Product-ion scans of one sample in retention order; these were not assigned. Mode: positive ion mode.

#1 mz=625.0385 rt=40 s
393.9707=4, 413.9771=3, 415.9724=4, 455.9875=3, 475.9920=5,
477.9884=8, 540.0052=17, 541.0080=4, 558.0171=5, 622.0283=100,
623.0311=38

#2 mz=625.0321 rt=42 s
393.9699=5, 413.9776=3, 455.9882=4, 475.9941=4, 477.9883=6,
540.0051=17, 541.0085=5, 558.0179=6, 622.0286=100, 623.0317=34

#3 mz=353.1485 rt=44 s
112.9917=23, 115.0075=19, 131.0033=9, 133.0183=26, 134.0319=6,
142.9988=6, 147.0000=6, 149.0140=23, 151.0282=50, 167.0242=14,
169.0390=25, 171.0356=9, 173.0483=56, 189.0444=9, 191.0583=38,
192.0623=10, 207.0545=16, 209.0705=100, 210.0698=9, 211.0731=6,
219.0553=77, 220.0291=6, 220.0823=6, 221.7457=6, 234.9948=6,
237.0649=90, 239.0725=6, 307.1379=8

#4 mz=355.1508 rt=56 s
110.9730=12, 112.9925=23, 115.0078=18, 131.0027=17, 133.0188=19,
147.0349=9, 149.0117=20, 151.0306=32, 152.0279=9, 165.0429=21,
167.0235=25, 171.0334=24, 172.0376=10, 173.0269=9, 173.0490=57,
189.0438=55, 190.0453=9, 191.0590=85, 192.0627=19, 195.0529=17,
207.0554=61, 209.0685=98, 219.0545=100, 220.0582=32, 225.0643=12,
237.0648=95, 241.0583=9, 307.1407=10

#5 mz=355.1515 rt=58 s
112.9941=20, 115.0066=25, 131.0034=7, 133.0197=12, 149.0147=28,
151.0281=29, 167.0220=36, 170.2210=7, 171.0332=24, 173.0485=41,
185.0330=7, 189.0443=38, 190.0522=9, 191.0586=68, 193.0589=9,
207.0553=63, 209.0700=100, 210.0788=16, 211.0513=6, 219.0551=75,
220.0576=7, 222.0364=7, 230.0669=7, 232.0894=8, 237.0651=82,
253.0596=9, 255.0689=7, 307.1397=16

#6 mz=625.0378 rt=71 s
393.9698=5, 415.9721=3, 455.9880=3, 475.9936=5, 477.9896=9,
540.0056=16, 541.0080=4, 558.0165=7, 622.0293=100, 623.0311=38

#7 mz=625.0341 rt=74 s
393.9702=5, 413.9757=3, 455.9857=4, 475.9936=4, 477.9883=7,
540.0066=16, 541.0075=5, 558.0149=6, 622.0287=100, 623.0315=38

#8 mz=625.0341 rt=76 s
393.9717=3, 455.9866=4, 475.9935=4, 477.9884=7, 540.0052=14,
541.0098=4, 558.0147=4, 622.0283=100, 623.0308=36

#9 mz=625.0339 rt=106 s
393.9704=5, 455.9874=4, 475.9926=4, 477.9898=8, 540.0062=15,
541.0082=4, 558.0147=4, 622.0286=100, 623.0309=34

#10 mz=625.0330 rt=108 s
331.9545=3, 393.9715=6, 455.9872=3, 475.9922=3, 477.9908=6,
540.0043=13, 541.0076=4, 558.0158=5, 622.0284=100, 623.0312=31

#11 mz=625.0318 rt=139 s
331.9543=3, 393.9699=6, 455.9863=6, 475.9918=6, 477.9889=7,
540.0061=17, 541.0098=5, 558.0156=5, 622.0281=100, 623.0317=35

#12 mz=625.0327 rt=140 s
331.9528=3, 393.9708=5, 415.9712=3, 455.9879=3, 475.9930=4,
477.9886=9, 540.0058=14, 541.0095=4, 558.0153=6, 622.0281=100,
623.0309=36

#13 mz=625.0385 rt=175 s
393.9696=4, 413.9767=4, 415.9715=3, 455.9876=3, 475.9926=5,
477.9893=6, 540.0057=15, 541.0069=4, 558.0151=4, 622.0284=100,
623.0303=32

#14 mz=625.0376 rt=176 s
393.9703=4, 415.9698=4, 475.9923=5, 477.9887=7, 540.0054=14,
541.0068=4, 558.0155=6, 622.0278=100, 623.0307=40

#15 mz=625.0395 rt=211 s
393.9695=6, 413.9774=3, 455.9879=4, 475.9897=5, 477.9881=8,
540.0067=18, 541.0077=5, 558.0159=6, 622.0281=100, 623.0312=42

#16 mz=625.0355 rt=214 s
331.9538=3, 393.9698=4, 415.9715=3, 455.9875=4, 475.9937=6,
477.9890=8, 540.0051=17, 541.0075=6, 558.0138=6, 622.0280=100,
623.0305=41

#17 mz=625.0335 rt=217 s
331.9547=3, 393.9713=6, 413.9781=3, 455.9885=3, 475.9920=5,
477.9887=7, 540.0058=18, 541.0079=4, 558.0170=6, 622.0282=100,
623.0306=36

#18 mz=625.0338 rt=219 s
331.9527=4, 393.9714=6, 455.9858=4, 475.9932=5, 477.9890=7,
540.0056=17, 541.0074=6, 558.0150=6, 622.0284=100, 623.0309=41

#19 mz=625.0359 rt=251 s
393.9691=4, 413.9767=4, 415.9712=3, 455.9883=3, 475.9933=5,
477.9897=6, 540.0057=18, 541.0092=5, 558.0178=5, 622.0289=100,
623.0306=34

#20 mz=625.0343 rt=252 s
393.9705=4, 415.9717=3, 455.9882=4, 475.9907=4, 477.9888=8,
540.0052=17, 541.0074=5, 558.0142=5, 622.0281=100, 623.0316=36

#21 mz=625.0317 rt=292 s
351.9586=3, 393.9704=4, 413.9780=3, 455.9854=3, 475.9927=4,
477.9888=6, 540.0056=14, 541.0074=4, 558.0162=6, 622.0284=100,
623.0309=34

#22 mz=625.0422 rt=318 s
393.9706=4, 455.9862=4, 475.9949=3, 477.9887=7, 540.0046=15,
541.0090=5, 558.0148=5, 622.0287=100, 623.0303=32

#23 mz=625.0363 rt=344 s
351.9607=5, 393.9708=5, 455.9879=4, 475.9931=6, 477.9889=5,
540.0057=18, 558.0162=4, 622.0285=100, 623.0309=43

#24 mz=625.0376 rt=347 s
289.9434=3, 331.9562=4, 393.9685=6, 413.9783=3, 455.9878=4,
475.9931=4, 477.9892=8, 540.0048=18, 541.0081=4, 558.0170=6,
622.0283=100, 623.0315=36

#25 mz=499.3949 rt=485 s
87.0455=5, 233.1092=3, 235.1336=3, 249.1470=7, 353.3085=8,
372.1497=4, 407.2226=3, 499.3964=100

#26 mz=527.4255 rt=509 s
152.0480=3, 165.0978=3, 184.8876=3, 185.9771=3, 305.1357=4,
400.2242=4, 456.1548=3, 470.3780=2, 504.0157=3, 525.2924=4,
525.4338=3, 525.5691=3, 527.4277=100

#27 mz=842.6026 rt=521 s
117.0928=45, 157.1227=21, 159.0817=20, 175.1338=100, 176.1395=19,
192.1074=19, 233.1768=63, 291.1624=30, 291.2180=30, 293.2116=32,
304.8019=18, 311.1525=18, 313.1996=21, 331.2145=21, 335.1216=18,
367.2645=21, 389.2456=18, 447.2820=18, 467.9091=20, 490.2993=19,
499.2701=19, 505.3348=22, 559.5113=36, 621.4207=29, 647.2497=19,
730.5758=19, 777.5461=25, 787.0411=21

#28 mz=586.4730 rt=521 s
91.0555=5, 93.0713=4, 137.0564=3, 142.0875=4, 171.1188=4,
173.0782=5, 195.0110=4, 197.0743=4, 213.9776=4, 254.8626=4,
283.1111=4, 311.1519=4, 314.0913=3, 315.1411=4, 323.1419=4,
390.3028=4, 441.2963=4, 458.1732=4, 488.3303=4, 558.0133=6,
559.0216=3, 569.0863=4, 583.3601=4, 584.3545=4, 586.4700=100

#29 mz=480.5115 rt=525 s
101.0697=5, 102.0924=14, 111.1167=7, 125.0574=7, 191.0545=8,
204.0456=8, 213.2383=8, 228.2320=11, 239.0359=7, 249.1187=8,
251.0776=7, 253.0314=8, 257.2621=7, 295.1635=7, 309.0882=6,
310.1410=7, 335.1823=6, 351.1702=5, 352.1346=8, 401.1810=7,
420.2123=7, 480.5138=100

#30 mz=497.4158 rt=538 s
137.0564=3, 177.0912=3, 184.8853=3, 195.0999=4, 197.0798=3,
199.0079=4, 209.0800=4, 211.0465=2, 262.9661=3, 263.1211=3,
335.1527=3, 367.1985=2, 437.2410=3, 438.0284=4, 494.5648=18,
495.5674=16, 495.8222=3, 497.4164=100

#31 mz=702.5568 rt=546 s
323.1562=1, 699.4613=1, 702.5571=100

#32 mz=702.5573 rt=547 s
701.5542=100, 702.5567=49

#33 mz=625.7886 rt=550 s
115.0791=8, 117.0888=13, 123.0416=13, 147.0150=8, 175.1358=20,
179.0843=9, 233.1685=17, 265.1066=8, 274.9313=8, 281.1741=9,
313.1958=10, 321.1544=8, 363.1891=8, 369.2223=14, 393.9672=13,
415.9732=9, 447.2918=9, 476.9875=16, 477.9889=10, 487.3227=11,
497.0128=8, 541.0068=19, 603.3945=8, 622.0264=28, 623.0309=100,
623.4025=11, 623.4852=10, 624.0327=20

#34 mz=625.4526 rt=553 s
117.0880=6, 188.9762=5, 193.0855=6, 206.9678=5, 228.9712=5,
233.1747=5, 245.9401=5, 279.0974=5, 283.1442=7, 316.9356=5,
331.2101=5, 351.9565=6, 393.9935=5, 413.9760=6, 414.9730=7,
458.9958=6, 466.2989=5, 468.3351=5, 477.9804=7, 478.9904=5,
540.0068=27, 541.0107=8, 558.0172=6, 562.3922=5, 622.0294=100,
622.1698=6, 622.2029=5, 623.0281=49

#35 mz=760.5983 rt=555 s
117.0933=3, 141.0874=3, 149.0644=3, 157.1035=3, 163.0799=2,
166.0946=4, 177.0885=3, 184.0650=3, 186.0639=4, 215.1414=3,
233.0210=3, 237.0325=2, 292.2301=3, 313.8836=3, 360.8915=3,
399.2405=2, 438.2992=4, 442.2269=2, 469.7888=3, 507.3286=2,
530.3202=3, 559.3652=3, 589.4020=2, 699.4471=2, 699.4840=2,
756.9747=3, 757.5096=4, 760.5966=100

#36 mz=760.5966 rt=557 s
87.0442=2, 101.0946=1, 109.1063=1, 133.1067=1, 166.1278=1,
178.1234=1, 198.2302=1, 233.1711=1, 234.1773=1, 258.1632=1,
265.1046=1, 296.8986=1, 309.1313=1, 399.2084=1, 579.2420=1,
618.5784=1, 757.5122=2, 757.5776=1, 760.5972=100

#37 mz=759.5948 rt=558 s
314.3141=1, 759.5949=100

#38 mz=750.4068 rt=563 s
101.0727=4, 109.1043=4, 113.1367=4, 115.0734=4, 117.0924=6,
127.1463=4, 158.0978=5, 173.9883=5, 176.0591=5, 197.2298=7,
203.9090=4, 247.2487=4, 255.2678=6, 284.2714=4, 313.3033=6,
321.1686=4, 365.1775=5, 376.3101=4, 383.9706=4, 417.2373=6,
419.2247=5, 443.2786=4, 449.2102=4, 585.2900=4, 709.3787=100,
710.3791=42, 711.3796=32, 712.3926=11

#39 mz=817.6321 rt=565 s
87.0492=5, 107.9695=5, 109.1002=4, 111.1209=5, 112.0802=4,
117.0820=6, 132.9897=5, 147.0155=4, 157.1235=4, 186.1183=5,
200.0741=5, 222.8891=5, 269.1437=5, 275.9924=4, 277.1813=4,
294.0646=5, 295.1584=5, 314.3072=4, 389.2479=6, 569.5042=4,
660.4431=4, 706.8190=5, 754.2871=5, 814.5228=5, 815.4786=5,
815.5497=5, 815.6437=4, 817.6362=100

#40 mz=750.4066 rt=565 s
117.0963=12, 125.0934=8, 147.0002=9, 169.0291=9, 183.0616=9,
195.1082=8, 195.9659=10, 205.0845=9, 211.0933=6, 217.1256=11,
239.1369=9, 255.2648=7, 301.1029=9, 306.2464=8, 311.1483=15,
387.2948=9, 389.1861=9, 404.1900=9, 433.2384=6, 630.3633=9,
694.3930=9, 709.3817=100, 710.3824=42, 711.3792=45, 712.3817=19,
713.3859=9, 747.5032=14, 748.5751=7

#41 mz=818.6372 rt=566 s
117.0913=6, 153.0318=4, 159.0842=4, 160.0930=5, 170.9677=4,
175.1367=4, 211.0913=4, 226.9539=5, 236.2392=4, 251.1248=5,
252.1895=6, 271.1536=4, 283.1143=4, 314.1731=5, 371.2443=7,
389.2372=4, 426.1811=4, 526.3243=5, 539.0927=4, 561.5859=5,
573.7607=4, 703.4716=6, 757.6161=5, 765.5244=4, 814.5405=6,
815.0408=8, 815.5510=5, 818.6387=100

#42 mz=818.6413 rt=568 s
108.0855=1, 152.0504=1, 153.1254=1, 163.1131=1, 167.0534=1,
175.1331=2, 177.1098=1, 198.0820=1, 225.0379=1, 335.1799=1,
372.2458=2, 409.2102=1, 439.2881=1, 446.0716=1, 447.3005=1,
492.3387=1, 535.5568=1, 545.3669=2, 563.3903=1, 641.9611=1,
737.5184=2, 746.2852=1, 764.4946=1, 815.9452=1, 816.0588=2,
816.2354=1, 816.8083=1, 818.6405=100

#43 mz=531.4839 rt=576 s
123.0439=10, 124.0887=8, 148.0088=7, 149.0500=9, 163.1487=8,
179.1111=8, 197.0792=6, 197.1274=9, 209.0858=8, 211.0940=9,
221.1267=8, 245.0369=8, 255.1217=8, 267.2559=11, 268.1650=8,
295.1859=7, 305.1707=7, 311.1484=8, 359.1995=5, 389.2374=7,
393.2212=9, 473.3914=6, 495.2639=9, 528.4325=6, 528.4805=7,
531.4839=100

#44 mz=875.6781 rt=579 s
117.0911=1, 118.1030=2, 127.1509=1, 129.0781=2, 141.1585=2,
149.0572=2, 175.0776=2, 175.1301=2, 197.2271=2, 204.1281=1,
233.1792=2, 235.1905=1, 255.1440=1, 268.1258=2, 309.1248=2,
313.3089=2, 314.3144=4, 319.2303=2, 510.3206=2, 526.0001=2,
620.5223=1, 730.1451=1, 815.5527=2, 825.5020=1, 845.5674=1,
871.7355=2, 873.5833=2, 875.6787=100

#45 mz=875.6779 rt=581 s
85.1046=1, 110.1009=1, 113.0587=1, 117.0934=1, 121.1010=1,
127.1508=1, 135.0854=1, 157.1225=1, 175.1323=1, 192.1514=1,
198.2332=1, 233.1740=1, 234.1805=1, 253.1041=1, 255.2686=1,
313.3082=1, 423.2178=1, 473.2327=1, 500.2439=1, 545.3665=1,
567.2535=1, 871.7350=1, 872.5917=1, 872.7335=1, 873.0607=1,
873.6757=1, 873.9089=1, 875.6783=100

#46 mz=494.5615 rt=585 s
109.0731=7, 125.0198=6, 161.0442=8, 181.0858=9, 185.1522=8,
218.1604=9, 222.0840=7, 223.0924=7, 227.1217=6, 231.0975=7,
242.2846=8, 243.2816=7, 249.1027=7, 263.1273=6, 270.3169=11,
293.1343=7, 427.0520=5, 427.1672=5, 431.3641=7, 435.2374=5,
494.5632=100

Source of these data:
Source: Homo sapiens
Instrument: maXis
This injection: clinical group: transplant recipients, chronic illness; time: clinic visit; extract: methanol 100%; method: reverse phase C18, ESI positive, maXis Impact HD; side: Right; treatment: immunosuppressant therapy after organ transplant; material: axilla skin swab
Study: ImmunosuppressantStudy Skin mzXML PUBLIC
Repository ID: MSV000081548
